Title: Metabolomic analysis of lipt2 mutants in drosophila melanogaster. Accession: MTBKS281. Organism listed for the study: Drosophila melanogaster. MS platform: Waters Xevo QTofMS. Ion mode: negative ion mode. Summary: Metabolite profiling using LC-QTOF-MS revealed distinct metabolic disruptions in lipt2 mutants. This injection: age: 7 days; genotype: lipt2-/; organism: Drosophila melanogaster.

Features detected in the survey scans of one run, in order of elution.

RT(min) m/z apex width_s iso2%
8.96 265.130 3.0e0 6 -
8.97 159.065 2.8e1 6 -
8.97 181.067 2.7e1 4 -
8.97 108.906 1.7e1 4 -
8.97 202.986 1.4e1 11 -
8.97 104.953 5.1e0 11 -
8.98 71.047 4.1e0 6 -
9.00 99.046 7.1e0 6 -
9.00 111.018 5.1e0 6 -
9.00 133.945 3.0e0 7 -
9.02 87.046 1.7e1 11 -
9.03 143.035 1.6e1 7 -
9.03 352.944 5.1e0 8 -
9.03 80.921 2.0e0 6 -
9.05 278.108 3.6e0 4 -
9.06 116.973 2.2e1 34 -
9.06 110.900 2.2e1 33 -
9.07 92.932 1.3e1 5 -
9.07 224.977 5.6e0 8 -
9.07 170.824 3.0e0 4 -
9.09 169.048 2.4e1 12 -
9.09 191.089 1.8e1 4 -
9.09 129.065 4.1e0 5 -
9.10 129.023 7.1e0 8 -
9.10 188.972 5.1e0 5 -
9.11 144.975 1.5e1 22 -
9.11 272.918 2.0e0 13 -
9.12 130.947 1.6e1 17 -
9.12 173.080 1.1e1 6 -
9.13 89.024 1.7e1 14 -
9.13 161.086 1.2e1 7 -
9.13 94.925 9.1e0 13 -
9.14 191.093 1.7e1 24 -
9.14 118.972 1.0e1 3 -
9.14 125.043 6.0e0 5 -
9.14 192.963 5.1e0 6 -
9.14 186.079 5.1e0 6 -
9.14 228.164 4.1e0 2 -
9.14 104.953 4.1e0 8 -
9.14 128.003 3.7e0 12 -
9.16 172.837 5.1e0 4 -
9.16 107.013 2.0e0 10 -
9.17 202.098 1.3e1 12 -
9.17 199.801 9.3e0 4 -
9.17 80.972 2.0e0 5 -
9.18 338.971 3.0e0 6 -
9.18 100.042 2.0e0 11 -
9.19 87.005 1.0e1 7 -
9.19 91.000 3.0e0 8 -
9.19 104.031 2.0e0 5 -
9.20 181.068 2.3e1 11 -
9.20 118.930 2.3e1 25 -
9.20 142.019 2.1e1 13 -
9.20 108.900 2.0e1 3 -
9.20 101.025 6.1e0 3 -
9.21 102.959 1.4e1 9 -
9.21 202.988 1.3e1 7 -
9.21 112.899 5.1e0 13 -
9.21 104.958 4.1e0 5 -
9.21 158.150 2.0e0 4 -
9.23 199.807 7.1e0 6 -
9.23 117.017 7.1e0 5 -
9.24 112.985 2.8e1 41 -
9.24 169.051 2.5e1 9 -
9.24 74.945 8.1e0 6 -
9.25 170.081 6.1e0 6 -
9.25 96.921 2.0e0 6 -
9.27 254.965 8.1e0 12 -
9.27 91.004 6.1e0 4 -
9.27 112.899 5.1e0 13 -
9.28 108.904 2.0e1 10 -
9.30 119.038 1.9e1 6 -
9.30 120.928 8.1e0 15 -
9.30 322.958 5.1e0 10 -
9.30 157.314 2.0e0 6 -
9.31 144.972 1.1e1 5 -
9.32 134.943 1.3e1 19 -
9.33 181.072 2.6e1 7 -
9.33 200.093 1.7e1 6 -
9.33 197.813 1.0e1 6 -
9.33 87.010 7.1e0 7 -
9.33 137.029 5.1e0 4 -
9.33 168.843 3.0e0 3 -
9.34 189.074 1.3e1 4 -
9.35 143.070 2.4e1 13 -
9.35 110.899 1.6e1 6 -
9.35 92.930 1.1e1 10 -
9.35 173.082 1.0e1 7 -
9.35 105.016 3.0e0 4 -
9.37 280.131 1.0e1 12 -
9.37 134.947 1.0e1 6 -
9.38 157.993 2.8e1 19 -
9.38 112.987 1.8e1 5 -
9.38 60.017 7.1e0 6 -
9.39 159.065 6.3e0 8 -
9.39 96.960 6.1e0 4 -
9.40 130.947 1.3e1 7 -
9.40 139.000 6.1e0 6 -
9.40 85.033 5.1e0 7 -
9.41 854.042 1.6e1 3 -
9.41 100.932 1.4e1 32 -
9.41 189.081 1.3e1 6 -
9.41 133.010 9.1e0 4 -
9.41 101.020 6.1e0 12 -
9.41 60.023 5.7e0 7 -
9.41 116.929 5.2e0 6 -
9.41 510.978 2.0e0 4 -
9.42 119.033 2.1e1 10 -
9.42 545.981 1.4e1 6 -
9.42 134.894 1.4e1 4 -
9.42 87.044 1.0e1 9 -
9.42 875.037 8.1e0 4 -
9.44 200.096 2.2e1 13 -
9.44 132.947 1.9e1 5 -
9.44 99.044 1.2e1 3 -
9.44 621.880 5.1e0 6 -
9.44 611.844 5.1e0 4 -
9.44 80.973 2.0e0 5 -
9.45 537.904 2.0e1 6 -
9.45 197.809 1.8e1 5 -
9.45 195.814 1.4e1 19 -
9.46 116.970 1.3e1 7 -
9.46 595.869 6.1e0 4 -
9.47 161.079 1.4e1 6 -
9.48 74.941 1.2e1 19 -
9.48 645.938 4.1e0 10 -
9.48 224.989 3.0e0 6 -
9.49 182.837 2.0e0 6 -
9.52 128.960 2.7e1 10 -
9.52 157.991 2.6e1 5 -
9.52 217.049 1.3e1 6 -
9.52 138.060 1.1e1 5 -
9.52 92.930 1.0e1 7 -
9.53 94.926 5.1e0 8 -
9.53 184.840 2.0e0 4 -
9.54 130.944 2.2e1 4 -
9.54 201.805 5.1e0 5 -
9.55 87.047 1.1e1 8 -
9.55 151.035 9.1e0 11 -
9.56 161.085 9.1e0 6 -
9.58 157.993 2.4e1 16 -
9.58 74.945 8.1e0 5 -
9.58 352.949 5.1e0 9 -
9.58 298.910 3.0e0 4 -
9.59 118.932 2.0e1 14 -
9.59 134.943 1.4e1 10 -
9.60 128.957 2.8e1 8 -
9.60 118.928 2.0e1 12 -
9.60 233.032 1.8e1 6 -
9.60 143.073 1.3e1 7 -
9.61 181.072 2.8e1 4 -
9.61 100.934 1.5e1 11 -
9.61 60.017 7.1e0 13 -
9.61 104.953 6.1e0 8 -
9.62 103.042 5.1e0 10 -
9.62 154.999 4.1e0 6 -
9.65 129.086 7.1e0 5 -
9.65 115.040 7.1e0 4 -
9.65 99.045 6.1e0 10 -
9.66 142.020 2.3e1 16 -
9.67 100.938 8.1e0 8 -
9.67 201.101 4.1e0 4 -
9.67 219.854 2.0e0 6 -
9.68 169.050 1.3e1 8 -
9.68 87.009 1.1e1 7 -
9.68 162.081 4.1e0 5 -
9.69 144.969 1.2e1 6 -
9.69 143.980 9.1e0 15 -
9.69 240.957 6.1e0 6 -
9.72 173.080 9.1e0 15 -
9.72 188.059 5.1e0 4 -
9.74 96.965 9.1e0 4 -
9.74 90.997 3.0e0 10 -
9.74 102.050 2.0e0 7 -
9.76 142.017 1.6e1 6 -
9.76 87.042 9.1e0 6 -
9.76 134.941 8.1e0 6 -
9.79 119.036 2.7e1 16 -
9.79 118.970 8.4e0 4 -
9.79 129.016 7.1e0 8 -
9.81 118.928 2.5e1 4 -
9.81 120.927 1.0e1 9 -
9.81 114.054 5.1e0 8 -
9.81 101.021 4.4e0 5 -
9.82 202.100 1.1e1 4 -
9.82 171.065 4.1e0 6 -
9.82 122.103 3.0e0 6 -
9.83 200.093 1.5e1 6 -
9.83 102.957 1.3e1 28 -
9.83 142.275 3.0e0 4 -
9.84 94.927 8.1e0 12 -
9.86 112.903 4.1e0 5 -
9.88 312.926 2.0e0 7 -
9.89 110.898 2.1e1 33 -
9.89 155.067 1.9e1 9 -
9.89 60.021 4.1e0 6 -
9.90 145.044 7.8e0 6 -
9.91 115.078 9.5e0 10 -
9.91 115.033 8.7e0 7 -
9.93 74.941 9.1e0 10 -
9.93 126.096 5.1e0 3 -
9.94 200.095 1.6e1 5 -
9.94 120.929 1.1e1 10 -
9.94 202.988 1.0e1 4 -
9.94 87.043 9.1e0 3 -
9.94 96.967 8.1e0 8 -
9.94 83.016 3.0e0 4 -
9.95 151.038 5.8e0 6 -
9.96 118.933 2.4e1 13 -
9.97 181.071 2.8e1 19 -
9.97 592.116 1.2e1 4 -
9.97 304.051 7.1e0 5 -
9.98 321.008 5.1e0 5 -
9.98 322.954 5.1e0 6 -
10.00 141.352 2.0e0 5 -
10.01 200.099 1.6e1 16 -
10.01 182.988 1.6e1 13 -
10.01 103.044 3.0e0 6 -
10.02 119.037 2.2e1 6 -
10.02 92.929 1.3e1 17 -
10.02 170.079 4.1e0 6 -
10.02 116.926 3.0e0 6 -
10.02 338.995 2.0e0 10 -
10.03 87.008 9.2e0 12 -
10.04 195.817 7.1e0 3 -
10.04 228.157 5.1e0 6 -
10.04 96.928 2.0e0 4 -
10.05 89.025 1.2e1 6 -
10.05 112.892 4.1e0 5 -
10.07 130.096 1.0e1 5 -
10.07 214.946 3.0e0 4 -
10.08 130.942 1.3e1 3 -
10.08 426.015 1.0e1 11 -
10.09 169.048 1.6e1 8 -
10.09 427.006 4.1e0 4 -
10.09 103.039 4.1e0 6 -
10.09 213.034 3.1e0 6 -
10.09 230.527 3.0e0 4 -
10.10 129.019 8.1e0 5 -
10.10 124.046 3.0e0 4 -
10.11 74.944 7.1e0 5 -
10.11 118.974 6.5e0 5 -
10.11 134.894 6.0e0 6 -
10.11 322.960 5.1e0 6 -
10.11 338.930 5.1e0 8 -
10.12 83.028 2.0e0 4 -
10.14 100.933 1.7e1 13 -
10.15 426.028 9.1e0 5 -
10.16 102.959 1.1e1 13 -
10.16 100.041 4.1e0 8 -
10.17 116.975 2.9e1 8 -
10.17 110.899 2.3e1 14 -
10.17 141.239 2.0e0 8 -
10.18 143.985 6.5e0 10 -
10.19 114.056 5.8e0 6 -
10.21 143.036 2.2e1 9 -
10.21 87.011 1.4e1 12 -
10.21 115.042 4.1e0 4 -
10.22 184.055 1.0e1 4 -
10.23 112.895 5.1e0 7 -
10.24 118.926 2.0e1 12 -
10.25 108.903 2.8e1 33 -
10.25 143.033 2.6e1 13 -
10.25 89.025 1.6e1 22 -
10.25 200.094 1.5e1 13 -
10.25 336.971 1.2e1 6 -
10.25 119.934 2.0e0 6 -
10.28 181.070 2.3e1 17 -
10.28 99.047 1.0e1 6 -
10.28 91.000 4.1e0 6 -
10.30 115.008 4.1e0 12 -
10.30 125.064 3.9e0 7 -
10.31 116.971 2.6e1 10 -
10.32 110.902 1.9e1 11 -
10.32 171.061 1.3e1 6 -
10.32 80.974 3.0e0 7 -
10.33 134.940 1.2e1 8 -
10.33 87.045 1.1e1 15 -
10.33 92.924 8.9e0 8 -
10.35 108.901 2.5e1 12 -
10.35 104.952 5.3e0 5 -
10.35 593.629 5.1e0 5 -
10.36 144.974 1.4e1 18 -
10.36 304.064 1.2e1 6 -
10.37 96.964 6.1e0 8 -
10.37 114.059 3.0e0 6 -
10.38 100.936 8.1e0 5 -
10.38 118.974 7.4e0 10 -
10.38 73.031 4.1e0 6 -
10.38 80.974 3.0e0 7 -
10.40 197.806 1.1e1 4 -
10.42 118.932 2.1e1 22 -
10.42 60.017 1.3e1 14 -
10.42 134.893 8.1e0 4 -
10.42 238.992 7.1e0 7 -
10.42 104.958 4.1e0 4 -
10.43 129.092 9.8e0 8 -
10.43 426.024 4.7e0 11 -
10.44 87.014 9.1e0 3 -
10.44 91.005 3.0e0 3 -
10.45 120.926 9.1e0 9 -
10.45 172.103 3.0e0 8 -
10.46 142.019 1.7e1 13 -
10.47 96.049 2.0e0 5 -
10.49 108.900 2.2e1 18 -
10.49 202.989 1.1e1 7 -
10.49 125.043 6.1e0 10 -
10.49 115.043 4.1e0 5 -
10.49 145.047 3.0e0 3 -
10.50 119.034 2.8e1 32 -
10.50 134.944 1.6e1 8 -
10.50 102.957 1.6e1 14 -
10.50 92.930 1.1e1 11 -
10.51 60.021 7.7e0 8 -
10.52 200.092 1.5e1 6 -
10.53 121.030 1.9e1 12 -
10.53 74.944 7.1e0 12 -
10.57 202.982 1.2e1 5 -
10.57 94.923 9.1e0 4 -
10.58 128.005 4.1e0 4 -
10.58 312.928 4.1e0 5 -
10.59 155.082 2.0e1 6 -
10.59 112.895 8.1e0 6 -
10.59 85.028 4.1e0 11 -
10.60 122.029 5.1e0 5 -
10.63 202.989 1.0e1 16 -
10.64 144.972 1.3e1 4 -
10.64 87.008 1.0e1 16 -
10.64 104.957 7.1e0 11 -
10.66 99.048 6.1e0 2 -
10.67 110.901 1.9e1 7 -
10.67 254.970 1.0e1 8 -
10.67 306.117 4.1e0 4 -
10.67 73.030 4.1e0 7 -
10.67 103.045 3.0e0 6 -
10.67 96.043 2.0e0 7 -
10.68 143.030 1.7e1 10 -
10.68 202.092 1.0e1 6 -
10.68 314.869 2.0e0 5 -
10.70 200.100 1.5e1 8 -
10.70 99.045 9.8e0 3 -
10.70 91.009 2.0e0 5 -
10.71 129.095 1.1e1 2 -
10.71 144.544 2.0e0 7 -
10.71 182.838 2.0e0 5 -
10.72 200.095 1.4e1 5 -
10.72 280.135 1.1e1 6 -
10.73 131.070 1.5e1 6 -
10.74 118.932 2.0e1 8 -
10.74 89.023 1.2e1 17 -
10.74 120.927 1.0e1 13 -
10.74 104.951 5.1e0 6 -
10.74 105.018 5.1e0 5 -
10.75 181.074 2.8e1 11 -
10.75 129.053 6.4e0 6 -
10.75 257.823 3.0e0 5 -
10.75 142.312 2.0e0 5 -
10.77 125.043 8.1e0 12 -
10.77 170.047 2.0e0 5 -
10.78 108.904 2.2e1 24 -
10.78 219.050 1.0e1 8 -
10.78 426.023 3.0e0 7 -
10.79 132.947 2.7e1 17 -
10.79 144.974 1.2e1 5 -
10.79 202.091 1.0e1 5 -
10.79 174.115 5.1e0 6 -
10.81 199.802 4.1e0 6 -
10.81 320.995 4.1e0 9 -
10.82 119.035 2.3e1 27 -
10.84 154.091 1.6e1 8 -
10.84 114.057 7.1e0 3 -
10.84 101.022 3.0e0 6 -
10.85 142.021 1.9e1 6 -
10.85 171.068 3.0e0 8 -
10.85 131.069 2.0e0 6 -
10.86 115.007 6.1e0 6 -
10.87 92.926 1.2e1 6 -
10.87 134.048 3.0e0 5 -
10.88 156.093 7.8e0 5 -
10.88 203.106 3.0e0 5 -
10.89 60.021 6.1e0 8 -
10.89 94.930 6.1e0 4 -
10.91 130.944 1.5e1 6 -
10.91 158.084 8.1e0 5 -
10.91 74.939 7.1e0 7 -
10.92 142.016 1.6e1 4 -
10.92 134.943 1.4e1 13 -
10.92 92.930 1.3e1 5 -
10.94 175.094 2.0e1 11 -
10.94 166.027 1.8e1 4 -
10.94 143.980 9.1e0 6 -
10.95 181.072 2.9e1 9 -
10.95 182.992 5.1e0 6 -
10.95 159.990 4.1e0 4 -
10.96 254.965 1.1e1 6 -
10.96 426.015 6.3e0 5 -
10.96 147.063 5.1e0 6 -
10.98 202.988 1.4e1 8 -
10.99 154.089 1.4e1 4 -
11.00 157.992 3.0e1 17 -
